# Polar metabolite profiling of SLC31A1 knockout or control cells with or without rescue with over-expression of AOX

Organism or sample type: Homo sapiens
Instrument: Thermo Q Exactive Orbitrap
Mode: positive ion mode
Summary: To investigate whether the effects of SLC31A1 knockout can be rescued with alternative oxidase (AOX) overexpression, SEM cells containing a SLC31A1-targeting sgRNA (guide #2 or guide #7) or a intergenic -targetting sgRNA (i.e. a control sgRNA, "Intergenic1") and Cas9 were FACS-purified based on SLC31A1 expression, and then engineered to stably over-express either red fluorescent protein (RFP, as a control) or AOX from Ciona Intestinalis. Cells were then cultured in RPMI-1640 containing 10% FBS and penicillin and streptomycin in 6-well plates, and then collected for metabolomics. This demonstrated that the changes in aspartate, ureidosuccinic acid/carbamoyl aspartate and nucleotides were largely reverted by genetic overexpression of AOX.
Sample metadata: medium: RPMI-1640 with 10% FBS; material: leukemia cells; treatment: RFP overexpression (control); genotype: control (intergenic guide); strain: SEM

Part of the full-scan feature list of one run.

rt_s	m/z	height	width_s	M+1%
489	293.098	6.4e5	27	-
489	166.071	6.3e5	38	-
489	164.055	6.3e5	48	-
489	278.086	6.2e5	38	13
489	190.035	5.3e5	68	-
489	208.045	4.3e5	54	-
489	177.043	4.2e5	12	-
489	308.078	4.0e5	14	-
490	250.092	2.3e6	44	10
490	220.082	6.3e5	60	-
490	218.066	4.2e5	23	-
495	291.068	1.0e6	17	9
495	332.075	6.3e5	11	-
498	219.098	7.2e5	17	9
498	347.057	4.9e5	20	-
499	104.107	7.0e6	9	-
501	120.066	4.4e6	6	-
502	415.083	1.1e6	14	15
504	233.077	7.8e5	15	-
505	104.107	7.6e6	10	6
507	120.066	1.4e7	10	5
507	125.076	3.8e6	12	-
507	102.055	2.2e6	12	4
507	74.060	1.2e6	12	-
507	107.065	4.1e5	12	-
511	132.066	9.2e7	15	0
511	156.077	1.1e7	19	7
511	133.069	6.2e6	13	2
511	86.060	2.0e6	15	4
511	118.079	1.4e6	12	-
511	114.055	5.4e5	16	-
513	165.088	1.3e7	21	-
513	164.085	5.8e5	16	-
513	189.196	4.8e5	25	11
513	110.071	4.4e5	21	-
514	293.086	5.0e5	37	13
516	441.161	1.9e7	12	20
516	132.076	1.5e7	13	5
516	90.055	3.6e6	6	6
516	355.067	5.7e5	15	18
516	124.999	4.6e5	6	-
517	74.096	7.7e5	98	-
517	280.091	6.4e5	9	-
517	258.121	5.8e5	15	-
519	125.000	7.5e5	10	-
519	666.129	6.9e5	12	29
520	258.110	1.2e8	15	9
520	184.073	8.2e5	16	-
520	129.066	5.7e5	13	-
522	90.055	5.7e6	13	4
522	94.062	1.4e6	15	-
523	368.098	4.6e5	15	15
523	373.053	4.2e5	10	-
525	319.063	4.2e5	15	-
526	126.022	2.0e7	13	2
526	251.036	1.1e6	10	-
526	167.048	1.0e6	12	-
526	357.080	6.4e5	16	20
526	293.098	6.2e5	19	-
526	275.076	5.5e5	12	12
528	333.085	2.5e7	35	12
528	336.089	2.8e6	37	10
528	192.050	2.7e6	15	7
528	383.038	1.9e6	24	-
528	360.060	1.3e6	21	-
528	323.094	9.2e5	13	-
528	174.040	8.9e5	15	11
528	437.091	8.5e5	22	19
528	351.009	7.5e5	12	16
528	168.011	6.7e5	13	-
528	232.043	5.0e5	15	-
529	361.056	4.9e6	19	14
529	177.039	4.3e6	18	8
529	378.082	2.0e6	21	23
529	194.066	1.0e6	19	-
529	204.044	5.3e5	34	-
529	280.102	5.3e5	43	-
529	377.086	5.0e5	24	-
529	199.021	4.6e5	18	-
531	110.027	4.0e6	12	-
531	266.087	1.4e6	13	12
531	141.018	7.6e5	18	-
531	210.061	5.7e5	18	-
532	348.069	7.6e7	10	11
532	136.061	4.7e6	12	6
532	335.081	9.8e5	37	-
532	426.047	7.8e5	10	18
532	129.018	6.9e5	16	-
532	382.041	5.4e5	19	-
534	170.058	2.2e7	12	5
534	97.028	6.1e5	10	-
534	532.088	4.9e5	13	24
535	368.081	9.5e5	13	-
535	146.092	5.0e5	15	-
535	231.097	4.7e5	18	-
535	265.103	4.1e5	9	-
537	101.071	1.9e6	7	-
537	116.071	6.2e5	6	-
538	148.080	9.1e6	13	2
539	130.050	1.9e8	13	0
539	147.076	1.5e8	13	0
539	131.053	1.1e7	13	11
539	171.076	1.0e7	13	8
539	84.044	7.9e6	13	-
539	363.091	4.8e5	25	-
539	87.055	4.5e5	6	-
541	342.102	1.1e6	18	12
541	148.073	1.1e6	15	-
542	664.114	5.7e6	13	26
542	134.064	1.7e6	4	18
542	130.054	1.4e6	13	-
542	147.081	8.6e5	13	-
544	393.102	4.7e6	19	17
544	493.110	1.1e6	13	18
544	74.096	9.3e5	16	-
544	415.083	7.1e5	21	-
544	130.043	5.3e5	15	-
544	147.072	4.7e5	12	-
544	123.055	4.3e5	64	-
545	133.061	5.5e7	12	5
545	87.055	3.7e6	12	3
545	116.034	1.7e6	12	7
545	263.087	1.0e6	12	-
545	525.156	6.3e5	12	23
545	88.039	5.8e5	13	-
545	74.023	5.3e5	12	-
545	134.058	4.4e5	12	-
545	543.167	4.0e5	13	-
548	249.108	8.8e5	44	13
548	191.066	7.7e5	15	-
550	433.094	8.6e5	33	-
551	74.096	9.3e5	18	7
551	268.103	5.3e5	21	-
551	301.052	4.3e5	12	-
553	294.082	1.2e6	10	12
553	224.076	7.3e5	12	10
553	166.071	5.7e5	13	-
554	104.071	4.3e6	9	5
554	149.064	1.5e6	4	-
554	86.060	7.7e5	13	-
554	87.044	7.3e5	12	-
556	130.045	4.5e5	15	-
557	106.050	2.6e6	7	-
557	162.076	1.4e6	19	6
559	83.060	1.1e6	155	-
559	118.086	1.0e6	22	-
559	355.067	5.6e5	19	-
560	131.118	1.7e6	28	9
560	558.163	7.1e5	10	26
560	508.109	5.6e5	12	26
560	76.039	5.6e5	16	-
560	252.108	5.1e5	13	-
562	84.044	1.1e7	13	4
562	106.050	2.6e6	10	-
562	149.058	7.7e5	13	-
562	130.045	7.5e5	13	-
562	110.057	4.3e5	16	-
563	148.060	1.6e8	13	7
563	102.055	7.3e6	15	5
563	154.074	3.5e6	12	-
563	131.034	8.5e5	13	-
563	540.156	5.6e5	12	32
565	584.144	2.5e6	12	22
565	136.064	7.8e5	13	-
565	459.073	7.6e5	10	19
566	419.081	2.1e6	16	18
566	216.063	2.1e6	12	7
566	114.091	4.3e5	44	-
568	125.000	1.4e6	4	-
568	454.118	9.4e5	19	17
568	184.138	4.9e5	4	-
568	148.012	4.1e5	13	-
569	185.070	1.5e6	6	-
569	184.006	9.6e5	12	-
569	98.984	8.6e5	6	-
571	206.055	1.9e6	18	8
571	339.107	1.3e6	12	-
571	184.059	8.5e5	10	-
571	156.042	7.9e5	18	-
571	139.123	7.0e5	179	10
571	427.104	4.6e5	9	-
572	367.138	2.7e7	10	11
572	125.000	3.2e6	6	-
572	710.112	5.0e5	16	-
574	184.073	5.1e8	22	6
574	262.050	5.1e6	19	4
574	74.096	1.2e6	13	6
574	98.984	8.9e5	4	-
574	176.103	8.8e5	16	-
574	139.055	6.0e5	13	-
575	185.071	1.6e6	6	-
575	134.045	1.5e6	13	-
575	86.096	6.0e5	9	-
575	691.132	5.4e5	10	-
575	242.126	4.6e5	12	-
575	398.080	4.4e5	10	-
576	688.129	4.4e6	12	29
576	184.065	3.4e6	22	-
576	399.143	2.8e6	19	19
576	184.084	1.3e6	16	-
